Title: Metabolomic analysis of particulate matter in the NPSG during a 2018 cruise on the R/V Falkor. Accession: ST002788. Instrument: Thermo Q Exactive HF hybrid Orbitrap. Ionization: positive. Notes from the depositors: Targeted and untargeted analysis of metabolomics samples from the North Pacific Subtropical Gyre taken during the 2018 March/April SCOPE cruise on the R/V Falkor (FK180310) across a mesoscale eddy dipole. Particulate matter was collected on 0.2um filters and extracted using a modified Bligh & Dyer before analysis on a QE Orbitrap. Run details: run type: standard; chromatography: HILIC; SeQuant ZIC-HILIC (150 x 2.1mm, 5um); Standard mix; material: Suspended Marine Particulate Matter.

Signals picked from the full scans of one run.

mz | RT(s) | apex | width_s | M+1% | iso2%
111.081 | 463 | 4.2e5 | 46 | - | -
87.045 | 465 | 2.6e6 | 27 | 5 | -
161.094 | 466 | 5.4e5 | 12 | - | -
160.097 | 467 | 1.3e8 | 15 | 8 | 1
146.118 | 468 | 2.9e7 | 27 | 8 | -
94.546 | 468 | 6.9e5 | 123 | - | -
139.050 | 470 | 9.2e7 | 13 | 7 | -
121.040 | 470 | 4.3e6 | 13 | 8 | -
93.045 | 470 | 1.5e6 | 12 | - | -
95.061 | 470 | 7.1e5 | 13 | - | -
140.047 | 470 | 6.9e5 | 13 | - | -
389.031 | 470 | 3.8e5 | 14 | - | -
61.040 | 471 | 7.1e5 | 27 | - | -
125.045 | 471 | 3.2e5 | 57 | - | -
125.082 | 471 | 1.9e5 | 91 | - | -
109.065 | 474 | 2.5e5 | 275 | - | -
96.045 | 474 | 5.1e5 | 9 | - | -
228.062 | 479 | 2.1e5 | 39 | - | -
125.044 | 481 | 2.4e5 | 4 | - | -
148.097 | 482 | 3.7e6 | 13 | 6 | -
104.071 | 482 | 1.0e6 | 48 | - | -
130.086 | 483 | 4.3e5 | 16 | - | -
119.061 | 484 | 3.7e5 | 40 | - | -
61.040 | 484 | 7.2e5 | 129 | - | -
96.045 | 484 | 6.4e5 | 32 | - | -
118.087 | 486 | 1.0e6 | 127 | - | -
146.081 | 486 | 3.3e5 | 29 | - | -
92.037 | 489 | 8.7e5 | 50 | - | -
140.038 | 490 | 3.9e6 | 13 | 3 | 4
244.060 | 490 | 3.9e5 | 13 | 13 | 19
284.099 | 495 | 3.0e6 | 14 | 10 | -
388.122 | 496 | 2.7e5 | 14 | 32 | -
152.057 | 497 | 2.7e6 | 14 | 5 | -
261.039 | 499 | 3.2e5 | 10 | 12 | 18
114.559 | 506 | 4.4e5 | 190 | - | -
111.081 | 510 | 4.0e5 | 449 | - | -
95.044 | 511 | 8.4e5 | 126 | - | -
206.103 | 513 | 2.9e5 | 14 | - | -
74.097 | 513 | 5.3e5 | 152 | - | -
85.029 | 513 | 3.2e5 | 13 | - | -
